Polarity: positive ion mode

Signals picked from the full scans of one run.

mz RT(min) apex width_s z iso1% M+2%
278.894 10.66 1.1e4 5 - - -
61.007 10.66 9.3e3 8 - - -
169.977 10.67 2.9e4 25 - - -
118.065 10.67 1.4e4 10 - - -
189.961 10.67 5.2e3 6 - - -
112.956 10.67 2.5e4 14 - - -
123.040 10.67 1.6e4 14 - - -
149.957 10.67 7.3e3 8 - - -
73.532 10.67 4.5e3 10 - - -
275.888 10.68 1.6e4 9 - - -
236.939 10.68 1.0e4 8 - - -
129.952 10.68 6.7e3 45 - - -
392.815 10.68 1.1e4 8 - - -
288.920 10.68 9.6e3 9 - - -
176.970 10.68 8.0e3 15 - - -
231.907 10.68 5.8e3 4 - - -
219.899 10.69 3.0e4 10 - - -
297.875 10.69 8.6e3 9 - - -
82.014 10.69 7.8e3 15 - - -
260.922 10.69 2.2e4 3 - - -
331.841 10.69 7.4e3 9 - - -
237.907 10.69 6.1e3 5 - - -
215.924 10.70 4.4e3 6 - - -
260.925 10.70 2.3e4 5 - - -
272.933 10.70 8.4e3 10 - - -
244.946 10.70 5.0e3 12 - - -
167.012 10.71 2.3e4 17 - - -
231.907 10.71 5.8e3 4 - - -
325.871 10.71 4.7e3 11 - - -
56.966 10.71 4.6e3 14 - - -
154.004 10.71 4.6e3 13 - - -
167.548 10.71 4.4e3 19 - - -
273.951 10.71 5.6e3 9 - - -
89.940 10.71 4.5e3 13 - - -
148.976 10.73 5.9e3 17 - - -
208.943 10.74 3.1e4 15 - - -
171.992 10.74 1.4e4 22 - - -
302.926 10.79 7.5e3 17 - - -
275.892 10.80 5.9e3 2 - - -
218.974 10.82 1.3e4 21 - - -
160.984 10.84 5.5e3 4 - - -
195.959 10.84 5.2e3 15 - - -
275.888 10.84 4.8e3 2 - - -
259.892 10.84 6.3e3 4 - - -
234.946 10.85 5.9e3 4 - - -
307.904 10.85 5.2e3 44 - - -
218.151 10.85 5.2e3 12 - - -
236.070 10.86 5.2e3 6 - - -
318.898 10.87 8.9e3 22 1 12 -
276.895 10.89 9.1e3 39 - - -
277.867 10.91 4.5e3 4 - - -
234.946 10.92 7.0e3 9 - - -
155.989 10.92 5.1e3 8 - - -
334.871 10.93 6.0e3 22 - - -
259.895 10.94 8.9e3 6 - - -
248.900 10.94 5.3e3 21 - - -
261.898 10.94 5.2e3 5 - - -
145.956 10.95 5.3e3 33 - - -
260.922 10.96 5.6e3 4 - - -
114.965 10.98 1.2e4 43 - - -
111.969 10.98 1.2e4 22 - - -
219.896 10.99 6.3e3 3 - - -
259.895 11.00 8.3e3 4 - - -
88.952 11.00 2.1e4 2 - - -
88.021 11.00 1.1e4 2 - - -
77.037 11.00 1.0e4 1 - - -
100.111 11.00 9.1e3 3 - - -
131.085 11.00 9.0e3 1 - - -
280.095 11.00 8.6e3 2 - - -
287.888 11.01 2.0e4 25 - - -
255.938 11.01 1.1e4 6 - - -
236.939 11.01 9.7e3 35 - - -
323.879 11.01 6.1e3 22 - - -
155.988 11.01 4.8e3 6 - - -
200.995 11.02 1.0e4 37 - - -
305.899 11.02 5.1e3 16 - - -
259.892 11.03 8.0e3 10 - - -
97.968 11.07 1.8e4 12 - - -
260.922 11.08 5.2e3 3 - - -
219.899 11.09 6.2e3 10 - - -
142.972 11.13 1.2e4 18 - - -
255.942 11.13 9.9e3 4 - - -
260.925 11.13 5.1e3 3 - - -
155.974 11.13 4.5e3 5 - - -
219.896 11.20 5.4e3 3 - - -
260.922 11.20 4.5e3 5 - - -
155.978 11.22 4.5e3 5 - - -
255.942 11.23 9.8e3 31 - - -
218.977 11.25 4.7e3 4 - - -
261.898 11.27 4.5e3 3 - - -
218.977 11.37 4.7e3 2 - - -
257.975 11.42 4.7e3 7 - - -
298.040 11.44 7.6e3 37 - - -
218.977 11.45 4.4e3 5 - - -
231.907 11.46 4.4e3 3 - - -
316.054 11.50 3.7e4 1 - - -
88.952 11.50 2.5e4 1 - - -
77.038 11.50 2.0e4 1 - - -
198.939 11.50 1.4e4 2 - - -
350.836 11.50 1.2e4 2 - - -
